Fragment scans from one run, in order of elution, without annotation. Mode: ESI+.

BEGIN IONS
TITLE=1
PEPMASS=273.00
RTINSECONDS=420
256.1366 100
211.0606 91
END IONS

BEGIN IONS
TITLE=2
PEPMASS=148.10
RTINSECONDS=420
148.0977 100
130.0633 94
END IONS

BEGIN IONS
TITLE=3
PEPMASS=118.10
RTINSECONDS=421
58.0646 100
72.9368 67
59.0729 28
71.9284 27
55.9340 21
89.9407 15
76.9323 12
72.0833 5
59.9292 4
56.9665 2
END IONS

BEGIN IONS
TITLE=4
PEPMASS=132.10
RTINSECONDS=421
90.9015 100
72.9350 73
73.9372 37
89.9386 27
71.9294 26
90.9353 20
62.9304 15
55.9332 13
130.0629 10
113.9586 4
END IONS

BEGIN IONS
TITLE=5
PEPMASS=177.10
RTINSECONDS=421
135.9259 100
149.0216 100
121.0258 44
91.0565 39
55.9341 35
72.9355 32
121.0675 30
90.9019 29
149.0286 25
105.0691 21
89.9407 19
94.9004 16
131.0677 15
105.0307 14
71.9305 11
65.0389 5
END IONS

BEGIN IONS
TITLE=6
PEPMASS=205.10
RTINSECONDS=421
149.0318 100
146.0614 66
104.0493 56
132.0773 47
109.1049 14
END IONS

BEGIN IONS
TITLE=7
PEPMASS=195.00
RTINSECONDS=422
177.0873 100
77.0396 88
163.0796 64
105.0703 58
149.0940 46
79.0586 33
136.0462 29
91.0619 12
END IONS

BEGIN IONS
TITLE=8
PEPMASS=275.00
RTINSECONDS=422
257.0378 100
215.8140 61
183.0398 42
233.8237 32
172.8679 27
END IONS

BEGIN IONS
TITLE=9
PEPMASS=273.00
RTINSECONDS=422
153.0193 100
211.0668 78
END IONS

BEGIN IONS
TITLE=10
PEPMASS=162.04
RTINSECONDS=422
73.0286 100
116.0720 38
70.0678 14
134.0981 8
98.9585 4
70.0619 3
END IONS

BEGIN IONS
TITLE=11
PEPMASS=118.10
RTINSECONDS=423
58.0647 100
72.9364 82
59.0731 34
71.9289 32
89.9380 29
55.9328 22
76.9324 7
59.9294 5
61.9281 4
END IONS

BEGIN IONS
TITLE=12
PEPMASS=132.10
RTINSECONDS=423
90.9036 100
73.9367 44
62.9275 37
72.9335 22
89.9377 10
55.9331 10
103.9583 8
90.9374 7
102.9522 5
71.9377 4
90.9437 4
113.9569 3
END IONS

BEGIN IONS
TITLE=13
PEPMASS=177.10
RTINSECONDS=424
149.0232 100
98.9585 94
149.0167 90
131.0872 77
149.0948 66
94.8996 59
72.9356 52
148.8993 49
117.9328 44
79.0548 36
55.9357 30
109.0658 28
65.0330 27
91.0518 26
131.0443 15
END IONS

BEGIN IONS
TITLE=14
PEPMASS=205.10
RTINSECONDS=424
149.0259 100
187.0722 58
118.0620 31
148.9337 26
146.0622 26
132.0805 25
130.9232 24
188.0765 20
159.0810 18
123.0793 16
77.0403 12
END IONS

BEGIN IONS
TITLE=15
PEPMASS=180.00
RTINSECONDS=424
120.9539 100
END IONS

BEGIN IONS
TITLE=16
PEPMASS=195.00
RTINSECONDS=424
163.0706 100
91.0489 90
152.0759 77
79.0517 70
93.0695 45
177.0914 42
103.0195 32
56.9639 24
149.1129 19
136.0438 18
END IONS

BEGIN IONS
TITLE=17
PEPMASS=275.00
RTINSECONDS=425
233.9760 100
147.0757 79
END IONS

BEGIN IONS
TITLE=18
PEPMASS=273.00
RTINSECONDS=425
161.0007 100
151.0714 48
153.0199 24
END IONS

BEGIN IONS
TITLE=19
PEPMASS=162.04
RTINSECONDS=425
73.0281 100
116.0700 37
70.0637 7
55.9314 4
134.0704 2
END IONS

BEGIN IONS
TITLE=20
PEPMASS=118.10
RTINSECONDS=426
58.0646 100
72.9366 75
59.0726 33
89.9389 24
71.9288 22
55.9343 19
56.9421 12
76.9317 6
59.9334 4
56.0465 4
END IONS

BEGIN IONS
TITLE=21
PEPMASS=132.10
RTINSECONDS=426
90.9032 100
104.0585 44
78.0417 39
90.9402 37
77.0396 28
71.9308 27
72.9364 21
89.9351 21
62.9285 14
72.9289 14
51.0198 14
55.9332 14
73.9354 14
113.9501 11
103.0510 11
117.0566 10
130.0638 9
56.9339 8
END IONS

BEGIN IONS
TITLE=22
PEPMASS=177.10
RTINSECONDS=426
149.0226 100
94.8997 57
131.0803 42
117.0729 34
77.0402 32
65.0388 28
121.0375 26
135.9259 22
158.9557 20
124.9744 18
121.0264 17
91.0521 15
91.0578 15
72.9365 14
55.9329 12
158.9632 7
107.0899 5
93.0351 5
END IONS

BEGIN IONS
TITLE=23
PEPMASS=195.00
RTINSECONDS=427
149.0975 100
149.0628 90
177.0587 65
95.0920 64
163.0680 63
163.0843 63
135.0857 57
177.0875 56
55.0162 49
91.0538 47
135.0406 38
107.0848 34
79.0560 15
55.9314 12
END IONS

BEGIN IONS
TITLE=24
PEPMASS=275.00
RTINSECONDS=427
143.0618 100
202.0461 79
217.0863 41
END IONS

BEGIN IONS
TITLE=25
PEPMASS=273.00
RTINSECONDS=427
153.0244 100
161.0071 34
255.0427 29
207.0100 26
91.0545 17
77.0427 16
END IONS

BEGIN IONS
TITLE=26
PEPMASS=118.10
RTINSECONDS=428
58.0646 100
72.9371 68
89.9399 29
71.9290 27
59.0724 24
55.9330 16
76.9323 4
76.9288 4
59.9269 3
56.0465 2
END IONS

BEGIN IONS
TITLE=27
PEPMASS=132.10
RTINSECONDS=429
90.9033 100
72.9359 58
104.0564 45
78.0409 45
77.0374 42
73.9379 26
62.9285 22
103.0527 22
89.9387 22
52.0261 20
90.9407 18
117.0596 15
71.9300 14
103.9572 12
55.9321 10
72.9449 10
71.9344 10
79.0541 8
END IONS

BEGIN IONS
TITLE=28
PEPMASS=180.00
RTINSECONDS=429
138.9669 100
END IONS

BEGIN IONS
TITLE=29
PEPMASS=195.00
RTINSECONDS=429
135.0815 100
149.0940 60
131.0862 60
105.0688 56
177.0923 55
107.0874 29
79.0525 25
91.0529 23
116.0618 17
121.0998 16
121.0660 16
129.0739 14
77.0353 11
77.0415 11
163.0779 10
55.0158 9
115.0512 9
117.0704 8
END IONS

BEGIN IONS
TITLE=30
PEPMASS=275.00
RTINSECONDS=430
125.0544 100
125.0691 33
END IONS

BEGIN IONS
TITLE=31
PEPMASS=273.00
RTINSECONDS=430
255.1192 100
END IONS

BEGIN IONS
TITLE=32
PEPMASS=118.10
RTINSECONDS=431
72.9363 100
58.0649 83
71.9290 34
59.0722 31
89.9394 25
55.9344 17
76.9312 11
59.9299 7
END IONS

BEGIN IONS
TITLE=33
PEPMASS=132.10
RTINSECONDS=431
90.9019 100
72.9365 44
73.9362 38
71.9281 24
117.0588 18
77.0433 16
89.9393 16
62.9281 15
55.9333 11
130.0600 10
104.0601 9
78.0403 9
115.0511 8
86.0938 5
51.0223 4
113.9530 4
90.9396 3
END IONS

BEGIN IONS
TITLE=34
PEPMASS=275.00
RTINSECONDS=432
134.0899 100
125.0644 97
257.1318 92
111.0423 91
257.0740 69
143.0575 69
167.9728 56
153.0518 53
171.0576 38
125.0576 32
121.0962 16
END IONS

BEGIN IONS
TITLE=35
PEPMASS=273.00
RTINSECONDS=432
209.1548 100
81.0673 83
END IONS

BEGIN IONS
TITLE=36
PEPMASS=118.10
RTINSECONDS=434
58.0650 100
72.9374 61
89.9389 36
71.9279 34
59.0729 19
55.9332 12
56.9423 8
56.0477 3
59.9290 3
93.0745 3
57.8949 2
END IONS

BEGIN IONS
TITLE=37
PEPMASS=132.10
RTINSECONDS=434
117.0568 100
90.9019 53
130.0626 29
115.0523 29
72.9348 21
77.0416 20
89.0373 16
73.9373 16
89.9381 15
90.0455 10
51.0231 10
90.9409 9
79.0502 8
90.0541 8
71.9248 8
93.0589 7
78.0442 7
105.0710 7
END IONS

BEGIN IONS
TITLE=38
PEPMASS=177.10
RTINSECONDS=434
131.0879 100
149.0240 80
135.9224 53
65.0386 36
94.8985 28
79.0518 26
117.9318 17
55.9354 13
117.0622 13
77.0420 10
132.0749 9
96.9621 8
93.0289 7
72.9347 7
55.9322 6
130.9571 4
91.0551 4
END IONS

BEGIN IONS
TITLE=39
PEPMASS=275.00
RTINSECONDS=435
134.0901 100
231.0497 59
173.9573 28
190.0330 24
256.8447 23
190.0203 19
143.0787 13
END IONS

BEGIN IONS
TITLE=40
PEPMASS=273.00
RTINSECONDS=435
134.0908 100
255.1643 69
209.1540 62
173.1372 57
END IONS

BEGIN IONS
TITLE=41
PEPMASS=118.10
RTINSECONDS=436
58.0653 100
72.9363 92
71.9297 30
59.0717 29
55.9337 25
89.9412 24
59.9327 7
76.9351 4
56.9396 4
57.8886 3
80.0564 2
END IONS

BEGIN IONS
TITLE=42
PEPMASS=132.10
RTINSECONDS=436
117.0571 100
130.0654 39
115.0536 35
77.0379 25
90.9019 24
105.0666 20
90.0482 20
89.0375 14
78.0437 11
51.0235 11
79.0502 10
63.0218 9
52.0311 8
104.0595 7
73.9369 7
72.9353 6
90.9523 6
89.9388 6
END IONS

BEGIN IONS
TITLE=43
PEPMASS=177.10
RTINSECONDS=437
131.0672 100
149.0231 25
117.9351 21
135.9296 14
72.9372 13
104.0581 12
55.9341 12
158.9594 12
130.0630 10
94.8954 10
91.0501 10
78.0459 10
77.0377 9
132.0766 7
117.0677 7
65.0398 6
103.0476 5
96.9629 5
END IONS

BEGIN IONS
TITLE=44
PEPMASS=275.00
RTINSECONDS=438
134.0897 100
130.0648 45
176.9978 38
148.9856 38
131.0745 24
190.0216 23
231.0178 18
186.9980 17
171.1039 16
231.0419 14
190.0398 13
257.1750 10
95.9743 9
233.9762 5
231.0575 5
218.0273 4
215.0114 4
END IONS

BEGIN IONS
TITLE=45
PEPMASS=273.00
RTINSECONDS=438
179.1044 100
255.1594 94
161.0920 65
188.0166 62
197.1228 54
91.0553 53
146.9865 48
133.1005 45
232.0110 24
134.0860 18
109.1042 16
151.1167 14
174.9921 10
167.1407 10
237.1392 6
187.9905 5
151.0707 5
151.1054 5
END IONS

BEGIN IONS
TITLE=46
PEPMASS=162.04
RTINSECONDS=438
73.0268 100
116.0707 36
70.0619 20
134.0630 6
98.9627 5
END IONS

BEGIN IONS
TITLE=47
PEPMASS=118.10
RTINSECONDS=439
58.0652 100
72.9361 57
89.9384 31
71.9294 31
59.0731 29
55.9336 26
76.9269 7
59.9298 4
65.0355 3
56.9441 3
END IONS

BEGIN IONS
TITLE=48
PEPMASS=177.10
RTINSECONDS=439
131.0674 100
104.0583 9
130.0637 9
78.0414 5
133.0129 4
77.0390 4
103.0541 4
129.0549 3
135.9256 3
149.0210 3
131.1090 2
END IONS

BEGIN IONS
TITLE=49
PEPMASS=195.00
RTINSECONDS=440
163.0724 100
177.0871 93
149.0958 50
89.0626 31
107.0913 26
91.0525 24
81.9665 22
79.0535 22
131.0824 19
107.0848 17
177.1094 11
165.0658 11
END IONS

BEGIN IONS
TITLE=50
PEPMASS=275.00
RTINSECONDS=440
216.0859 100
173.1140 22
131.0702 19
85.0258 16
END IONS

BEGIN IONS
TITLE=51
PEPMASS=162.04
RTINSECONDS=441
73.0282 100
144.0662 12
70.0668 12
116.0744 7
116.0649 5
END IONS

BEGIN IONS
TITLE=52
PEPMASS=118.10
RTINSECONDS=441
58.0655 100
59.0732 27
91.0590 7
116.0585 7
92.0581 5
89.9374 5
72.9340 2
END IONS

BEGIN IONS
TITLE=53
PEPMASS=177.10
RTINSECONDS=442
131.0664 100
149.0275 23
130.0598 13
159.1212 12
78.0422 9
104.0573 8
103.0536 8
91.0528 7
159.0660 6
77.0366 6
133.0102 6
121.0280 5
115.0535 5
149.0432 4
79.0530 3
65.0396 3
END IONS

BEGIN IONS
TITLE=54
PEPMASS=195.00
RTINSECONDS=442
95.0477 100
135.0430 99
177.0930 91
163.0716 66
136.0483 60
77.0376 45
163.0797 44
135.0808 20
91.0512 16
END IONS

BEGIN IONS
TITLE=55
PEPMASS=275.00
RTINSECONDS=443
153.0538 100
125.0591 79
257.1145 63
55.0190 7
END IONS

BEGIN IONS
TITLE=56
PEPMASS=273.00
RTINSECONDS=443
255.1596 100
133.1038 45
169.0887 42
151.0784 38
209.0498 23
79.0561 21
123.0802 9
55.0556 6
END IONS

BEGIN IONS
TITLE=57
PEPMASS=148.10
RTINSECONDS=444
77.0439 100
END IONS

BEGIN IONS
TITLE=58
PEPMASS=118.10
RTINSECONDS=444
58.0650 100
59.0725 25
72.9355 16
116.0591 15
92.0566 10
71.9276 9
89.9384 8
56.0477 4
55.9319 3
72.0843 3
END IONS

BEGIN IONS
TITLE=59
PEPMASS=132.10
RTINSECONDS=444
71.9292 100
86.0955 94
104.0500 52
90.9027 40
62.9303 27
72.9341 14
END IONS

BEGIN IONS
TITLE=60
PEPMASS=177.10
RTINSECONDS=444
149.0203 100
131.0632 57
91.0585 21
77.0358 15
131.0854 13
79.0591 10
159.0373 7
END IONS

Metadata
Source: Mus musculus
MS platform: ABI Sciex 5600 TripleTOF
Study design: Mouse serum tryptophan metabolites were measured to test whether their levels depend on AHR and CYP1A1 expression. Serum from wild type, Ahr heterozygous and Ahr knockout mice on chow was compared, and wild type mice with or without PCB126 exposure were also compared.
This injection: genotype: Ahr heterozygous (Ahr+/-); material: serum; treatment: none (chow diet); chromatography: Reversed phase; ACQUITY UPLC BEH C18 (100 x 2.1mm,1.7um)
Title: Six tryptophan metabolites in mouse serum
